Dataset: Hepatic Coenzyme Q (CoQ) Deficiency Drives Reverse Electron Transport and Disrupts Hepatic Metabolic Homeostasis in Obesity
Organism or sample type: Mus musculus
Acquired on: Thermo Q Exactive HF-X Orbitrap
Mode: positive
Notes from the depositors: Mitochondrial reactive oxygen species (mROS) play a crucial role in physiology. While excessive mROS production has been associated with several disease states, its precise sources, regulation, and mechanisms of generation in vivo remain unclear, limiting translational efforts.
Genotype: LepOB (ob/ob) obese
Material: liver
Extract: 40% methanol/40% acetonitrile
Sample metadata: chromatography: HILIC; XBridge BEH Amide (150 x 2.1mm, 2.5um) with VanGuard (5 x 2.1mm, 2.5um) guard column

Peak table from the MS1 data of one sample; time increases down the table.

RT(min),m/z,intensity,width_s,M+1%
2.66,231.875,3.2e4,14,-
2.66,300.126,3.2e4,26,-
2.66,330.137,3.1e4,19,-
2.66,577.281,2.9e4,7,-
2.66,196.083,2.3e4,13,-
2.66,138.907,2.3e4,19,-
2.66,140.904,2.0e4,18,-
2.66,172.097,2.0e4,35,-
2.66,424.680,1.9e4,8,-
2.66,130.087,1.6e4,23,-
2.66,364.724,1.6e4,11,-
2.66,96.922,1.6e4,17,-
2.68,190.848,1.2e5,14,-
2.68,280.154,8.1e4,7,-
2.68,113.035,5.4e4,6,-
2.68,233.872,3.4e4,14,-
2.68,104.071,2.3e4,24,-
2.68,360.704,1.6e4,8,-
2.71,117.955,1.0e5,10,-
2.71,192.050,5.5e4,10,-
2.71,132.890,5.0e4,11,-
2.71,198.011,3.9e4,10,-
2.71,224.077,3.2e4,10,-
2.71,377.145,2.4e4,6,-
2.71,134.981,2.4e4,7,-
2.71,174.040,2.2e4,7,-
2.71,188.968,2.2e4,7,-
2.71,268.881,2.1e4,10,-
2.71,214.943,2.1e4,11,-
2.71,285.813,1.9e4,7,-
2.71,211.997,1.7e4,6,-
2.73,175.913,1.3e5,12,-
2.73,168.961,1.2e5,10,-
2.73,174.995,9.2e4,10,-
2.73,132.984,7.1e4,8,-
2.73,170.958,7.0e4,10,-
2.73,713.067,4.1e4,6,-
2.73,134.887,3.7e4,12,-
2.73,711.070,3.4e4,6,-
2.73,242.087,3.3e4,7,-
2.73,133.968,3.1e4,10,-
2.73,176.992,2.9e4,10,-
2.73,186.971,2.5e4,7,-
2.73,266.884,2.4e4,8,-
2.73,718.022,2.2e4,6,-
2.73,273.947,2.0e4,15,-
2.73,175.955,1.6e4,14,-
2.73,432.130,1.5e4,19,-
2.75,173.916,1.8e5,12,-
2.75,122.081,1.3e5,19,-
2.75,337.142,2.6e4,11,-
2.75,206.066,2.2e4,15,-
2.75,191.927,2.1e4,12,-
2.75,177.910,1.9e4,14,-
2.75,283.816,1.7e4,8,-
2.75,216.940,1.6e4,11,-
2.78,142.086,1.3e5,8,-
2.78,192.845,1.2e5,14,-
2.78,250.804,8.2e4,15,-
2.78,82.946,7.4e4,20,-
2.78,156.934,5.0e4,23,-
2.78,310.759,3.9e4,14,-
2.78,366.721,3.4e4,14,-
2.78,243.134,1.8e4,13,-
2.78,158.931,1.7e4,20,-
2.78,370.715,1.6e4,11,-
2.80,129.102,6.5e4,102,-
2.80,214.893,2.5e4,24,-
2.80,256.821,2.2e4,17,-
2.80,200.139,2.1e4,8,-
2.82,139.123,4.3e4,163,-
2.82,127.073,3.9e4,7,-
2.82,196.927,3.2e4,12,-
2.82,114.924,1.6e4,5,-
2.84,262.898,2.4e4,5,-
2.84,278.929,2.1e4,9,-
2.84,286.860,1.7e4,5,-
2.84,154.134,1.6e4,96,-
2.87,170.970,3.8e4,9,-
2.87,182.026,2.4e4,28,-
2.89,284.207,5.8e4,29,-
2.89,520.066,4.3e4,5,-
2.89,438.063,2.8e4,5,-
2.89,328.233,1.8e4,28,-
2.91,240.102,1.8e5,6,16
2.91,444.080,1.8e5,8,21
2.91,247.043,1.4e5,14,-
2.91,297.202,5.2e4,68,-
2.91,253.176,3.8e4,71,-
2.91,265.116,3.3e4,12,-
2.91,498.084,3.2e4,6,-
2.91,147.003,2.5e4,9,-
2.91,359.124,2.2e4,5,-
2.91,341.228,1.7e4,55,-
2.93,257.019,1.1e5,6,-
2.93,240.181,7.5e4,22,-
2.93,279.001,6.8e4,6,-
2.93,142.983,4.0e4,6,-
2.93,275.030,2.8e4,6,-
2.93,361.004,2.5e4,6,-
2.93,241.156,1.8e4,77,-
2.95,236.991,5.1e4,6,-
2.95,224.997,5.0e4,7,-
2.95,146.027,4.6e4,7,-
2.95,302.963,3.8e4,6,-
2.95,179.064,3.2e4,17,-
2.95,306.164,3.0e4,6,-
2.95,308.979,2.9e4,5,-
2.95,342.955,2.3e4,6,-
2.95,168.150,1.5e4,69,-
2.95,162.969,1.5e4,36,-
2.97,112.051,3.1e4,10,-
2.97,139.972,2.7e4,48,-
2.97,408.109,1.6e4,7,-
2.99,131.962,1.5e5,10,-
3.01,261.905,2.5e4,75,-
3.01,379.847,1.7e4,22,-
3.01,159.113,1.6e4,31,-
3.04,267.968,1.2e5,41,-
3.04,269.966,9.4e4,56,-
3.04,288.916,7.1e4,70,-
3.04,286.918,6.1e4,61,-
3.04,263.977,1.9e4,35,-
3.06,420.971,8.7e4,32,-
3.06,232.116,6.9e4,8,-
3.06,290.914,3.2e4,54,-
3.06,213.970,2.8e4,31,-
3.06,280.926,2.7e4,29,-
3.06,460.963,2.3e4,8,-
3.06,345.002,1.6e4,28,-
3.06,468.893,1.5e4,24,-
3.08,416.111,2.0e4,7,-
3.08,199.993,1.6e4,79,-
3.08,80.050,1.6e4,103,-
3.10,244.932,1.2e5,30,-
3.10,276.940,9.2e4,28,-
3.10,104.959,4.1e4,84,-
3.10,278.908,2.9e4,27,-
3.10,321.952,1.7e4,26,-
3.10,199.949,1.7e4,37,-
3.10,144.033,1.5e4,90,-
3.13,97.992,1.5e5,20,-
3.13,362.929,5.1e4,30,-
3.13,274.910,4.2e4,28,-
3.13,102.103,2.8e4,11,-
3.13,386.890,2.7e4,26,-
3.13,329.006,1.7e4,84,-
3.13,426.883,1.7e4,26,-
3.15,204.940,1.5e5,30,-
3.15,374.858,2.0e4,26,-
3.15,130.933,1.7e4,36,-
3.15,340.882,1.6e4,20,-
3.15,194.079,1.6e4,31,-
3.17,259.907,2.6e4,70,-
3.17,278.938,2.5e4,27,-
3.17,156.979,2.5e4,79,-
3.17,266.975,2.3e4,41,-
3.17,122.980,2.2e4,37,-
3.17,292.960,1.7e4,36,-
3.17,434.813,1.5e4,18,-
3.20,181.982,5.4e4,87,-
3.20,444.932,2.6e4,27,-
3.20,302.869,1.9e4,22,-
3.20,368.841,1.7e4,23,-
3.22,344.880,2.9e4,27,-
3.22,132.102,2.3e4,15,-
3.22,308.886,2.0e4,23,-
3.24,296.957,7.2e4,36,-
3.24,179.995,6.1e4,86,-
3.24,144.950,3.3e4,20,-
3.24,227.035,2.7e4,27,-
3.24,384.977,2.3e4,28,-
3.26,174.039,2.5e4,7,-
3.26,172.944,2.2e4,37,-
3.26,120.967,1.5e4,22,-
3.26,279.942,1.5e4,26,-
3.29,160.076,1.6e5,9,12
3.29,177.102,3.3e4,11,-
3.29,271.964,2.2e4,62,-
3.29,122.970,2.0e4,90,-
3.29,392.907,1.9e4,26,-
3.31,137.046,5.8e4,5,-
3.31,291.070,3.6e4,7,-
3.31,214.954,3.4e4,40,-
3.31,203.035,2.8e4,59,-
3.31,238.915,2.4e4,35,-
3.31,394.213,2.4e4,47,-
3.31,164.991,1.8e4,28,-
3.31,416.868,1.7e4,24,-
3.31,80.989,1.7e4,49,-
3.33,268.893,7.3e4,30,-
3.33,502.974,2.6e4,29,-
3.33,204.016,1.5e4,86,-
3.35,338.968,1.8e5,41,9
3.35,297.991,1.5e5,71,-
3.35,202.922,1.4e5,30,-
3.35,158.997,1.0e5,90,-
3.35,286.943,8.9e4,28,-
3.35,310.904,6.3e4,28,-
3.35,226.988,5.6e4,30,-
3.35,255.981,5.5e4,40,-
3.35,378.960,5.2e4,30,-
3.35,320.918,4.8e4,27,-
3.35,326.935,4.6e4,27,-
3.35,368.946,4.3e4,30,-
3.35,247.004,4.2e4,35,-
3.35,350.897,3.3e4,27,-
3.35,184.971,3.3e4,84,-
3.35,280.954,3.1e4,37,-
3.35,160.133,3.1e4,9,-
3.35,281.952,2.6e4,32,-
3.35,402.921,2.5e4,26,-
3.35,334.865,2.2e4,26,-
3.35,180.150,2.0e4,51,-
3.35,219.112,2.0e4,134,-
3.35,106.958,2.0e4,32,-
3.35,789.620,1.8e4,30,-
3.35,212.936,1.7e4,24,-
3.35,204.994,1.6e4,22,-
3.35,275.945,1.5e4,28,-
3.37,365.157,4.9e4,85,-
3.37,146.118,2.4e4,15,-
3.37,318.900,2.3e4,27,-
3.37,99.979,2.1e4,137,-
3.37,274.891,1.8e4,24,-
3.37,180.032,1.7e4,49,-
3.37,298.936,1.6e4,27,-
3.42,430.127,9.0e4,11,24
3.42,254.136,3.0e4,12,-
3.42,140.032,2.3e4,72,-
3.44,250.941,8.1e4,66,-
3.44,450.981,2.5e4,11,-
3.44,254.938,2.3e4,61,-
3.47,137.108,1.6e5,18,-
3.47,164.007,1.3e5,51,-
3.47,138.993,3.8e4,51,-
3.47,316.953,3.7e4,12,-
3.47,280.960,3.3e4,12,-
3.47,208.971,3.2e4,11,-
3.47,183.025,3.0e4,105,-
3.47,299.009,2.5e4,11,-
3.47,398.989,2.5e4,7,-
3.47,222.055,2.3e4,140,-
3.47,182.026,2.2e4,42,-
3.47,375.851,2.1e4,20,-
3.47,314.968,1.7e4,8,-
3.47,234.950,1.6e4,8,-
3.47,296.925,1.6e4,11,-
3.47,234.197,1.6e4,69,-
3.47,221.163,1.6e4,45,-
3.49,292.992,1.9e5,12,8
3.49,100.113,1.9e5,50,-
3.49,138.055,1.4e5,8,-
3.49,229.000,1.2e5,10,-
3.49,211.039,1.1e5,10,-
3.49,252.016,9.0e4,10,-
3.49,323.003,8.3e4,8,-
3.49,324.846,8.2e4,93,-
3.49,170.013,5.7e4,10,-
3.49,368.978,5.1e4,11,-
3.49,168.979,5.0e4,10,-
3.49,189.007,4.0e4,10,-
3.49,332.985,3.9e4,14,-
3.49,190.961,3.8e4,14,-
3.49,152.071,3.7e4,9,-
3.49,188.023,3.5e4,8,-
3.49,241.000,3.2e4,8,-
3.49,247.017,2.6e4,6,-
3.49,405.006,2.6e4,7,-
3.49,215.970,2.3e4,6,-
3.49,115.087,2.2e4,16,-
3.49,259.010,2.1e4,7,-
3.49,228.962,1.9e4,11,-
3.51,149.019,1.3e5,9,-
3.51,250.982,7.1e4,12,-
3.51,232.971,6.9e4,12,-
3.51,322.848,6.4e4,94,-
3.51,156.985,5.8e4,11,-
3.51,217.006,4.5e4,11,-
3.51,225.005,3.3e4,10,-
3.51,280.992,3.1e4,7,-
3.51,195.012,2.6e4,10,-
3.51,210.005,2.5e4,8,-
3.51,102.034,2.3e4,100,-
3.51,337.018,2.3e4,7,-
3.51,379.847,2.3e4,14,-
3.51,356.978,2.1e4,19,-
3.51,272.963,2.0e4,7,-
3.51,328.002,1.9e4,7,-
3.51,240.967,1.9e4,10,-
3.51,380.907,1.5e4,11,-
3.54,97.992,1.4e5,62,-
3.54,115.095,1.4e5,21,-
3.54,374.995,6.3e4,12,-
3.54,252.079,4.4e4,7,-
3.54,120.982,3.7e4,54,-
3.54,377.849,3.1e4,14,-
3.54,188.176,2.8e4,93,-
3.54,307.008,2.5e4,9,-
3.54,243.015,2.4e4,8,-
3.54,231.022,2.2e4,7,-
3.54,314.974,1.9e4,10,-
3.54,203.023,1.9e4,7,-
3.54,346.932,1.8e4,8,-
3.54,398.956,1.8e4,11,-
3.54,338.935,1.8e4,11,-
3.54,286.975,1.7e4,11,-
3.54,341.872,1.6e4,35,-
3.54,197.130,1.5e4,102,-
3.54,350.838,1.5e4,26,-
3.56,252.940,8.0e4,65,-
3.56,326.968,2.0e4,11,-
3.56,154.947,1.9e4,51,-
3.56,392.939,1.5e4,14,-
3.58,142.006,3.0e4,133,-
3.58,140.991,1.8e4,61,-
3.60,235.077,1.6e4,82,-
3.65,416.111,2.7e4,9,-
3.65,198.951,1.8e4,39,-
3.68,202.922,1.4e5,49,-
3.68,172.944,1.8e4,40,-
3.68,130.933,1.8e4,45,-
3.70,310.904,6.5e4,46,-
3.70,416.868,2.0e4,41,-
3.70,274.891,1.6e4,42,-
3.70,426.883,1.5e4,38,-
3.70,410.851,1.5e4,20,-
3.72,362.929,3.8e4,30,-
3.72,280.954,2.8e4,41,-
3.72,278.908,2.6e4,42,-
3.72,112.051,2.5e4,5,-
3.72,189.010,2.4e4,48,-
3.72,217.163,1.9e4,135,-
3.75,139.988,3.9e4,46,-
3.75,275.110,2.7e4,7,-
3.75,384.977,2.5e4,34,-
3.75,174.128,2.0e4,57,-
3.75,299.970,1.9e4,27,-
3.75,450.949,1.6e4,22,-
3.77,244.932,1.2e5,46,-
3.77,226.988,6.0e4,19,-
3.77,426.988,5.1e4,37,-
3.77,249.061,3.3e4,7,-
3.77,193.131,3.2e4,93,-
3.77,250.949,2.4e4,46,-
3.77,278.956,2.3e4,39,-
3.77,278.108,2.3e4,85,-
3.77,345.988,2.2e4,34,-
3.77,460.963,1.9e4,30,-
3.77,303.065,1.7e4,7,-
3.77,173.991,1.6e4,80,-
3.77,302.869,1.6e4,30,-
3.77,236.897,1.6e4,24,-
3.79,138.968,1.9e5,88,-
3.79,268.998,1.8e5,42,8
3.79,326.935,4.4e4,49,-
3.79,320.918,3.9e4,41,-
3.79,200.005,2.4e4,44,-
3.79,182.026,2.1e4,13,-
3.79,178.036,1.7e4,151,-
3.79,354.820,1.6e4,60,-
3.79,170.097,1.5e4,50,-
3.81,220.118,1.8e5,9,8
3.81,242.100,7.1e4,9,-
3.81,265.887,6.0e4,48,-
3.81,176.128,5.1e4,14,-
3.81,145.014,3.5e4,82,-
3.81,280.926,2.2e4,30,-
3.81,146.118,2.2e4,14,-
3.81,304.970,2.1e4,57,-
3.81,292.960,2.0e4,39,-
3.81,178.961,2.0e4,85,-
3.81,264.082,1.7e4,6,-
3.81,440.829,1.7e4,24,-
3.81,351.001,1.6e4,74,-
3.81,273.921,1.5e4,73,-
3.84,277.105,1.8e5,89,-
3.84,200.997,1.0e5,68,-
3.84,321.131,9.3e4,89,-
3.84,420.971,7.5e4,34,-
3.84,296.957,6.8e4,38,-
3.84,219.109,6.7e4,134,-
3.84,267.885,5.2e4,43,-
3.84,187.957,4.6e4,79,-
3.84,392.907,2.5e4,45,-
3.84,266.974,2.0e4,40,-
3.84,408.938,1.5e4,21,-
3.86,302.974,1.4e5,42,-
3.86,145.979,8.1e4,90,-
3.86,264.054,6.2e4,10,-
3.86,326.844,3.9e4,93,-
3.86,149.060,3.5e4,11,-
3.86,281.952,2.7e4,38,-
3.86,139.972,2.4e4,52,-
3.86,326.029,2.3e4,7,-
3.86,402.921,2.1e4,34,-
3.86,339.971,1.8e4,30,-
3.86,292.053,1.7e4,12,-
3.89,210.050,1.4e5,9,-
3.89,185.959,9.0e4,75,-
